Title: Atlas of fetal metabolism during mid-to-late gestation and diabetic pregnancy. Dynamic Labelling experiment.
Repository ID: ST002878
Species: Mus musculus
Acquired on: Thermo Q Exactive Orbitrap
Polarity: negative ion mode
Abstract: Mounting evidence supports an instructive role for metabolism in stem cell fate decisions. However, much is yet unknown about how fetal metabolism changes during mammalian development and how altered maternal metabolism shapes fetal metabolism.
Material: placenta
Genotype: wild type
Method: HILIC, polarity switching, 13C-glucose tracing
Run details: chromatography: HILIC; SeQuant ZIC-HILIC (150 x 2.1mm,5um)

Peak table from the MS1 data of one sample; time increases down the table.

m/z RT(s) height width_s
159.028 529 6.2e4 16
361.006 529 5.8e4 13
342.978 529 5.7e4 13
221.011 529 4.5e4 16
444.090 529 4.4e4 13
360.970 529 4.1e4 17
97.028 529 3.9e4 23
208.017 529 3.8e4 23
302.985 529 3.7e4 23
421.074 529 3.3e4 23
234.913 529 2.8e4 43
222.061 529 2.7e4 13
205.051 529 2.5e4 13
644.179 529 2.5e4 20
623.119 529 1.9e4 16
100.003 529 1.5e4 37
104.034 529 1.5e4 17
226.995 529 1.5e4 13
297.046 529 1.2e4 26
152.985 532 1.6e5 23
405.100 532 1.6e5 23
221.065 532 1.1e5 26
319.043 532 1.1e5 31
443.139 532 6.9e4 26
173.008 532 5.6e4 65
281.087 532 5.4e4 23
271.104 532 3.9e4 13
338.988 532 3.3e4 14
539.137 532 2.8e4 20
135.023 532 2.7e4 23
263.076 532 2.5e4 26
645.101 532 1.9e4 13
192.022 532 1.7e4 24
425.129 536 1.3e5 26
535.035 536 1.3e5 24
262.993 536 1.0e5 20
503.077 536 2.2e4 20
525.142 536 1.4e4 20
124.050 536 1.2e4 51
226.108 536 9.8e3 48
453.019 539 1.7e5 17
168.989 539 1.0e5 21
706.986 539 9.6e4 17
685.005 539 8.8e4 17
402.079 539 6.9e4 17
603.002 539 5.5e4 17
750.951 539 3.3e4 17
285.029 539 3.3e4 14
570.062 539 2.4e4 17
313.034 539 1.9e4 33
609.009 542 1.5e5 17
304.060 542 1.2e5 17
469.043 542 1.0e5 14
203.103 542 1.0e5 14
480.998 542 8.9e4 17
272.088 542 6.1e4 34
630.992 542 6.0e4 17
482.994 542 4.5e4 14
728.968 542 4.5e4 17
491.025 542 4.0e4 14
589.002 542 3.2e4 14
463.035 542 3.2e4 14
624.984 542 2.7e4 17
168.519 542 2.4e4 14
94.982 542 1.3e4 48
122.031 542 1.2e4 380
229.071 542 1.2e4 41
536.067 546 1.5e5 17
116.933 546 1.3e4 81
307.950 546 1.2e4 38
384.032 550 1.6e5 18
258.991 550 1.5e5 21
224.915 550 1.3e5 74
264.908 550 5.2e4 58
406.013 550 5.1e4 18
180.521 550 5.1e4 18
282.084 550 4.2e4 14
198.935 550 4.2e4 61
280.881 550 3.2e4 81
263.040 550 2.4e4 48
238.928 550 2.3e4 48
307.994 550 2.2e4 71
167.943 550 2.2e4 81
166.060 550 2.0e4 31
386.845 550 2.0e4 48
320.874 550 1.6e4 48
179.034 550 1.5e4 31
199.000 553 8.2e4 17
304.900 553 4.7e4 48
378.980 553 3.9e4 17
160.961 553 3.3e4 17
150.041 553 3.0e4 14
370.871 553 2.9e4 48
220.917 553 2.0e4 51
178.933 553 1.9e4 61
196.928 553 1.5e4 45
340.876 553 1.4e4 21
330.879 553 1.3e4 38
265.042 557 1.4e5 17
262.032 557 6.5e4 17
212.954 557 3.4e4 13
138.979 557 3.1e4 13
175.024 557 2.9e4 24
73.913 557 2.2e4 24
107.024 557 2.0e4 134
356.998 557 1.8e4 14
166.046 557 1.6e4 44
209.029 560 6.4e4 31
118.997 560 3.4e4 20
298.023 560 3.1e4 13
691.891 560 2.7e4 13
392.076 560 1.8e4 13
307.150 560 1.5e4 28
166.956 560 1.3e4 68
297.243 560 1.2e4 350
168.057 560 1.2e4 48
424.976 563 1.6e5 17
346.055 563 1.3e5 24
571.932 563 9.2e4 17
625.946 563 7.2e4 17
647.927 563 7.2e4 13
446.957 563 6.4e4 17
543.942 563 5.5e4 13
669.909 563 5.3e4 17
158.924 563 4.9e4 17
565.925 563 4.9e4 17
359.988 563 4.8e4 13
593.914 563 4.7e4 13
349.053 563 4.6e4 24
605.191 563 4.4e4 61
468.939 563 3.1e4 13
587.907 563 2.6e4 13
318.093 563 2.5e4 13
522.951 563 2.3e4 13
544.932 563 2.0e4 13
168.980 563 1.7e4 14
138.055 563 1.2e4 31
243.087 563 1.0e4 20
196.902 563 9.9e3 17
122.023 563 9.7e3 41
190.034 567 1.2e5 17
317.098 567 6.3e4 13
308.977 567 4.8e4 13
271.999 567 4.4e4 13
587.181 567 3.9e4 17
211.000 567 3.7e4 17
763.189 567 3.6e4 24
288.083 567 2.4e4 17
243.061 567 1.9e4 13
175.061 567 1.4e4 51
425.129 567 1.3e4 14
135.049 567 1.2e4 38
131.035 567 1.1e4 24
149.045 567 9.1e3 30
687.194 570 9.6e4 24
244.905 570 7.2e4 58
113.023 570 6.5e4 27
73.914 570 5.8e4 20
567.152 570 4.3e4 24
545.170 570 3.6e4 27
589.134 570 2.9e4 24
991.689 570 2.5e4 14
826.240 570 2.2e4 14
793.159 570 1.9e4 20
709.176 570 1.7e4 17
220.886 570 1.6e4 61
122.035 570 1.5e4 55
785.171 570 1.5e4 17
74.025 570 1.3e4 13
807.153 570 1.2e4 17
226.980 570 1.2e4 31
139.937 570 1.0e4 41
274.140 573 8.3e4 14
281.004 573 6.8e4 17
620.018 573 3.7e4 14
268.924 573 2.3e4 38
416.841 573 2.2e4 41
174.953 573 2.0e4 38
767.243 573 2.0e4 41
991.488 573 1.8e4 17
436.843 573 1.6e4 38
868.291 573 1.3e4 27
96.987 573 1.1e4 44
233.923 573 1.1e4 20
343.895 573 1.0e4 27
321.010 573 9.2e3 17
188.938 577 1.4e5 55
309.506 577 1.2e5 17
334.895 577 6.9e4 41
294.903 577 6.8e4 45
310.877 577 5.7e4 51
338.065 577 3.5e4 14
277.924 577 3.3e4 41
350.869 577 3.2e4 41
312.913 577 2.6e4 44
171.959 577 2.3e4 55
237.931 577 2.2e4 48
417.974 577 1.3e4 17
246.897 577 1.3e4 17
220.935 577 1.1e4 17
206.949 580 5.9e4 55
228.948 580 4.5e4 14
400.867 580 3.9e4 38
173.956 580 3.4e4 41
216.933 580 2.4e4 17
155.946 580 2.3e4 38
377.982 580 2.3e4 38
110.969 580 2.2e4 14
347.986 580 1.8e4 48
144.974 580 1.7e4 48
134.972 580 1.4e4 44
156.943 580 1.4e4 34
286.890 580 1.3e4 31
246.056 580 1.2e4 14
326.850 580 1.2e4 48
180.925 580 1.1e4 17
272.018 580 1.1e4 14
293.898 580 9.0e3 17
206.966 584 9.6e4 20
210.971 584 9.5e4 20
288.949 584 8.0e4 20
270.938 584 3.3e4 14
138.986 584 2.4e4 17
290.028 584 1.2e4 37
236.022 587 1.3e5 14
187.994 587 7.7e4 17
205.034 587 3.7e4 13
313.003 587 3.2e4 30
166.974 587 2.8e4 17
304.934 587 2.5e4 13
226.941 590 1.5e5 13
649.098 590 1.1e5 17
204.998 590 1.0e5 17
296.062 590 9.6e4 17
105.018 590 9.2e4 17
351.056 590 7.9e4 13
138.969 590 7.6e4 13
797.040 590 6.0e4 17
158.081 590 5.2e4 17
671.080 590 4.7e4 17
116.981 590 4.7e4 20
665.065 590 4.5e4 13
318.093 590 4.4e4 13
294.035 590 4.4e4 13
96.955 590 4.2e4 13
332.030 590 4.2e4 13
693.064 590 4.0e4 17
202.071 590 3.9e4 17
699.071 590 3.8e4 17
134.893 590 3.5e4 27
209.029 590 3.5e4 17
610.055 590 3.3e4 13
114.935 590 2.6e4 154
145.050 590 2.3e4 72
114.957 590 1.6e4 734
184.060 590 1.4e4 27
224.082 590 1.4e4 583
461.159 590 1.3e4 44
208.097 590 1.1e4 519
297.046 590 1.1e4 490
185.963 590 1.0e4 65
338.048 594 1.7e5 17
191.018 594 1.5e5 20
775.058 594 1.1e5 17
611.090 594 9.8e4 17
333.027 594 8.5e4 17
194.936 594 8.1e4 13
275.088 594 7.5e4 13
140.070 594 6.0e4 24
97.958 594 5.8e4 17
334.025 594 4.2e4 13
326.042 594 4.0e4 20
925.234 594 3.4e4 13
120.936 594 3.1e4 13
196.894 594 2.9e4 13
314.018 594 2.8e4 17
215.055 594 2.5e4 24
254.990 594 2.5e4 13
398.015 594 2.2e4 13
348.023 594 1.8e4 17
468.981 594 1.6e4 13
183.101 594 1.5e4 628
180.032 594 1.3e4 30
131.070 594 1.2e4 224
262.144 594 1.1e4 44
194.926 597 1.3e5 13
319.565 597 1.2e5 13
260.872 597 1.0e5 13
252.914 597 1.0e5 13
238.890 597 7.0e4 17
98.963 597 6.2e4 17
134.914 597 6.1e4 20
308.047 597 5.0e4 20
218.904 597 4.2e4 13
336.857 597 4.0e4 10
395.086 597 3.8e4 17
240.879 597 3.8e4 20
232.882 597 3.5e4 13
174.907 597 3.3e4 20
849.246 597 2.7e4 20
307.985 597 2.6e4 20
286.003 597 2.3e4 20
139.039 597 1.6e4 17
91.920 597 1.6e4 13
227.091 597 1.1e4 44
291.199 597 1.0e4 51
224.905 600 1.7e5 24
264.898 600 7.3e4 27
238.900 600 4.2e4 27
330.870 600 4.1e4 13
260.882 600 3.9e4 27
273.037 600 3.6e4 14
300.874 600 2.6e4 24
280.872 600 2.6e4 20
273.898 600 1.8e4 20
175.997 604 3.6e4 14
247.056 607 2.8e4 14
229.045 607 2.4e4 14
220.917 607 2.1e4 167
929.297 607 2.1e4 31
267.957 607 1.7e4 28
167.943 607 1.5e4 173
201.985 607 1.2e4 28
228.948 607 1.0e4 14
174.917 607 8.2e3 28
406.848 607 8.1e3 14
204.912 611 1.2e5 426
224.915 611 1.2e5 163
264.908 611 6.6e4 167
304.900 611 5.5e4 160
158.943 611 4.8e4 170
370.871 611 4.1e4 42
238.928 611 2.7e4 45
240.889 611 2.6e4 130
280.881 611 2.4e4 157
436.843 611 2.2e4 35
286.012 611 2.0e4 373
300.884 611 1.9e4 45
386.846 611 1.8e4 38
456.833 611 1.5e4 31
156.951 611 1.5e4 386
320.874 611 1.4e4 153
452.817 611 1.4e4 31
307.950 611 1.0e4 28
346.853 611 1.0e4 31
206.910 611 9.7e3 31
198.917 611 9.7e3 24
340.876 611 9.1e3 24
229.918 611 7.6e3 31
336.015 614 1.4e5 17
196.027 614 6.4e4 14
198.935 614 3.6e4 167
463.965 614 3.2e4 14
166.974 614 2.8e4 14
307.994 614 2.4e4 170
166.047 614 1.2e4 20
366.843 614 1.0e4 31
207.936 614 9.0e3 31
275.017 618 6.0e4 17
989.317 618 5.5e4 20
166.017 618 3.8e4 17
625.184 618 2.5e4 14
146.965 618 1.6e4 28
260.129 618 7.9e3 24
648.032 621 9.8e4 17
302.032 621 8.9e4 17
670.014 621 5.9e4 14
220.504 621 4.4e4 14
691.995 621 3.3e4 14
610.088 621 3.0e4 14
293.044 621 2.4e4 14
233.923 621 1.4e4 35
307.150 621 1.1e4 48
116.919 621 6.4e3 28
362.050 625 9.4e4 18
232.924 625 9.2e4 349
485.980 625 5.7e4 18
507.961 625 3.3e4 18
166.046 625 1.5e4 82
182.930 625 9.6e3 176
226.108 625 8.2e3 58
504.942 628 1.6e5 17
463.997 628 1.0e5 18
290.967 628 8.7e4 14
526.923 628 8.3e4 17
548.905 628 4.7e4 17
132.922 628 3.4e4 440
323.027 628 2.6e4 17
211.000 628 2.6e4 14
292.891 628 1.7e4 51
90.026 628 9.9e3 69
221.081 628 9.8e3 28
133.039 628 9.3e3 31
286.924 628 7.5e3 31
235.181 628 7.3e3 28
85.028 632 1.3e5 35
130.021 632 2.2e4 28
220.886 632 1.6e4 192
326.851 632 1.5e4 160
253.905 632 1.4e4 160
